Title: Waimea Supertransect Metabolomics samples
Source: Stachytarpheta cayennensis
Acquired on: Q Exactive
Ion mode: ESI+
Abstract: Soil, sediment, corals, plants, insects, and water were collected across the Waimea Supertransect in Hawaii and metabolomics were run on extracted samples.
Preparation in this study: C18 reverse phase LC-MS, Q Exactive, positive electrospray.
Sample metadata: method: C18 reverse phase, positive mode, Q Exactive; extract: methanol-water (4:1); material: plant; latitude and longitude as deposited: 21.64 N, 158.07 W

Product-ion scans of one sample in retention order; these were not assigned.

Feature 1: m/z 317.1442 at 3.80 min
High (>30%): 194.0815,148.0759,166.0865
Mid (5-30%): 136.0759,271.1446,299.1393,174.0916,176.0708,229.1337,106.0656,134.0603
Low (<5%): 132.0809,257.1299,147.0444

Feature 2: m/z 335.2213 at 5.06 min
High (>30%): 335.2195
Mid (5-30%): 121.0653,151.1119,95.0498,191.0708,81.0706,105.0703,149.0600,317.2100,95.0861,115.0392,91.0546,93.0704,133.1015,109.0650,107.0860,79.0550,81.0342,107.0496,131.0858,223.0965
Low (<5%): 151.0758,83.0497,121.1011,299.1989,117.0700,145.1011,281.3221

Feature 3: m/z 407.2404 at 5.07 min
High (>30%): 407.2419
Mid (5-30%): 325.1121,307.1019
Low (<5%): 169.8284,227.8830

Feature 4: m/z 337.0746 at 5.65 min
High (>30%): 337.0749
Mid (5-30%): 91.0552
Low (<5%): 205.7590,172.0350,309.7774,301.2162,319.2278,159.9524,81.0710

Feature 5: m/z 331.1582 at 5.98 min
High (>30%): 331.1583,173.0123,313.1476
Mid (5-30%): 155.0016,259.1382,191.0231
Low (<5%): 136.9911,181.0178,251.1326,277.1467,227.1309,199.0276,228.8160

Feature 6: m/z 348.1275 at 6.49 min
High (>30%): 307.1006,325.1113,323.0956,269.0859
Mid (5-30%): 251.0743,271.1005,305.0854,241.0542,253.0901,267.0706,98.9761,297.1162,105.0011,281.1215,295.0667,255.0700,341.1079,255.0321,279.1057,348.1306,346.1106,299.1308,309.0810,295.1000,283.0659,269.0555,283.1001,297.0822

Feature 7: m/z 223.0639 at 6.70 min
High (>30%): 223.0641
Mid (5-30%): 140.9627,112.9678,209.0132,207.0335,158.9728,164.0819,211.8606,102.0864

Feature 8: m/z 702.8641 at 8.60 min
High (>30%): 226.9516,158.9642,90.9772
Mid (5-30%): 362.9265,294.9395

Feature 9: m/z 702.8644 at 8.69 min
High (>30%): 226.9517,158.9642,90.9773
Mid (5-30%): 362.9262
Low (<5%): 430.9121

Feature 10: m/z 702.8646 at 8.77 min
High (>30%): 226.9517,158.9642,90.9772
Mid (5-30%): 362.9261
Low (<5%): 294.9403

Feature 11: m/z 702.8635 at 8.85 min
High (>30%): 226.9517,158.9643,90.9773
Mid (5-30%): 362.9265

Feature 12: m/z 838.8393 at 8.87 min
High (>30%): 226.9518,158.9645,90.9772
Mid (5-30%): 362.9273,430.9139

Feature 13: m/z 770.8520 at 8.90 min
High (>30%): 226.9516,158.9641,90.9773
Mid (5-30%): 362.9272,430.9132

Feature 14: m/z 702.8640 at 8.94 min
High (>30%): 226.9517,158.9643,90.9772
Mid (5-30%): 362.9278
Low (<5%): 294.9400

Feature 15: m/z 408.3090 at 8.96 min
High (>30%): 250.1782,81.0192,94.0268
Mid (5-30%): 221.1758,266.1738,164.1051,178.1200,150.0895,206.1530,192.1361,136.0735,236.1622,108.0426,248.1618,122.0581,309.9648
Low (<5%): 220.1675,368.9165

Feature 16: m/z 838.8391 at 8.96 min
High (>30%): 226.9517,158.9643,90.9772
Mid (5-30%): 362.9264,430.9153

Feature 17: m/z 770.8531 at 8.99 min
High (>30%): 226.9517,158.9643,90.9773
Mid (5-30%): 362.9268,430.9157

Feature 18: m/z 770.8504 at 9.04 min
High (>30%): 226.9519,158.9644,90.9773
Mid (5-30%): 362.9266,430.9167

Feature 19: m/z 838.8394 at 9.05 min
High (>30%): 226.9518,158.9643
Mid (5-30%): 90.9772,362.9271,430.9140

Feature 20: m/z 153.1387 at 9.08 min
High (>30%): 153.1388
Mid (5-30%): 89.0026
Low (<5%): 117.9599,112.0184,98.0080,101.0119,135.9705,140.9759,79.9974,118.9675

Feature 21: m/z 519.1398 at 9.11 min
High (>30%): 299.0620,167.0558,149.0450
Mid (5-30%): 281.0514,344.9774,91.0582,283.0305,415.0383,221.0853,359.0311,225.0434,239.0962
Low (<5%): 220.2324

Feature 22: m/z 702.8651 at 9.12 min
High (>30%): 226.9518,158.9644,90.9773
Mid (5-30%): 362.9270
Low (<5%): 430.9150

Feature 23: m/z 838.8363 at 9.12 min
High (>30%): 226.9517,158.9642,90.9773
Mid (5-30%): 362.9271,430.9146

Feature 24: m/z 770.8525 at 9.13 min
High (>30%): 226.9517,158.9642,90.9772
Mid (5-30%): 362.9272,430.9123

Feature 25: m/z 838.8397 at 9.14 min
High (>30%): 226.9516,158.9642
Mid (5-30%): 90.9772,362.9267,430.9146

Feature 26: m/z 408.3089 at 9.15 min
High (>30%): 250.1779,81.0192,94.0270,221.1752
Mid (5-30%): 178.1206,206.1517,164.1049,192.1361,150.0891,266.1727,136.0736,108.0424,248.1631,122.0582,236.1617
Low (<5%): 220.1678,137.0819

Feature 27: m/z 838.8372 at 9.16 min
High (>30%): 226.9517,158.9642,90.9773
Mid (5-30%): 362.9266,430.9143
Low (<5%): 294.9396

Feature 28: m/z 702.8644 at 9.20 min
High (>30%): 226.9518,158.9643,90.9773
Mid (5-30%): 362.9266,430.9145

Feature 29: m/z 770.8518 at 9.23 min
High (>30%): 226.9518,158.9643,90.9773
Mid (5-30%): 362.9265,430.9136

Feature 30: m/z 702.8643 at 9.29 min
High (>30%): 226.9517,158.9642,90.9772
Mid (5-30%): 362.9266
Low (<5%): 294.9401

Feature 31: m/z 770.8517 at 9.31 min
High (>30%): 226.9518,158.9644,90.9773
Mid (5-30%): 362.9262,430.9133

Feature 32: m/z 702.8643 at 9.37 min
High (>30%): 226.9517,158.9643,90.9772
Mid (5-30%): 362.9259
Low (<5%): 430.9126

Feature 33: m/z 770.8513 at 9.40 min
High (>30%): 226.9517,158.9643,90.9772
Mid (5-30%): 362.9268,430.9140

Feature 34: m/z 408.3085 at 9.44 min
High (>30%): 250.1781,81.0192,94.0269,221.1747
Mid (5-30%): 164.1050,266.1733,178.1208,192.1355,150.0897,206.1517,108.0427,136.0733,236.1617,248.2896,182.2136
Low (<5%): 89.1097

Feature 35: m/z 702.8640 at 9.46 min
High (>30%): 226.9517,158.9643,90.9772
Mid (5-30%): 362.9268
Low (<5%): 294.9377

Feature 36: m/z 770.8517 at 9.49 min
High (>30%): 226.9517,158.9643,90.9773
Mid (5-30%): 362.9266,430.9146
Low (<5%): 294.9402

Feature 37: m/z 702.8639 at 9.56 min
High (>30%): 226.9518,158.9644,90.9773
Mid (5-30%): 362.9268
Low (<5%): 430.9164

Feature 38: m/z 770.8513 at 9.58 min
High (>30%): 226.9518,158.9643,90.9772
Mid (5-30%): 362.9267,430.9148

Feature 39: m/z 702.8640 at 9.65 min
High (>30%): 226.9518,158.9643,90.9773
Mid (5-30%): 362.9268

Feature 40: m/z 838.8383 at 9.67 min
High (>30%): 226.9518,158.9643
Mid (5-30%): 90.9773,362.9267,430.9147
Low (<5%): 294.9392

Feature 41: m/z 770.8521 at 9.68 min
High (>30%): 226.9518,158.9643,90.9773
Mid (5-30%): 362.9267,430.9142

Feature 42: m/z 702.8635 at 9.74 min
High (>30%): 226.9517,158.9643,90.9773
Mid (5-30%): 362.9266
Low (<5%): 430.9153

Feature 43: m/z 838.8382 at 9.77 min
High (>30%): 226.9517,158.9642
Mid (5-30%): 90.9773,362.9265,430.9136
Low (<5%): 294.9388

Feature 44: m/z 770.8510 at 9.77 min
High (>30%): 226.9517,158.9642,90.9772
Mid (5-30%): 362.9265,430.9147

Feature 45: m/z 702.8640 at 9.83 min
High (>30%): 226.9518,158.9644,90.9773
Mid (5-30%): 362.9269
Low (<5%): 294.9393

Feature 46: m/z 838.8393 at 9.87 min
High (>30%): 226.9517,158.9643,90.9773
Mid (5-30%): 362.9264,430.9147
Low (<5%): 294.9385

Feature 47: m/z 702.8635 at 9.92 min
High (>30%): 226.9518,158.9643,90.9773
Mid (5-30%): 362.9269
Low (<5%): 294.9393,430.9147

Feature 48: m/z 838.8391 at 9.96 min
High (>30%): 226.9518,158.9643
Mid (5-30%): 90.9773,362.9268,430.9139
Low (<5%): 294.9384

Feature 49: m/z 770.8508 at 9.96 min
High (>30%): 226.9518,158.9643,90.9773
Mid (5-30%): 362.9266,430.9143

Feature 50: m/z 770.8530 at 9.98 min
High (>30%): 226.9518,158.9643,90.9773
Mid (5-30%): 362.9266,430.9136

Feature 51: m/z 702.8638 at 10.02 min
High (>30%): 226.9518,158.9644,90.9773
Mid (5-30%): 362.9268
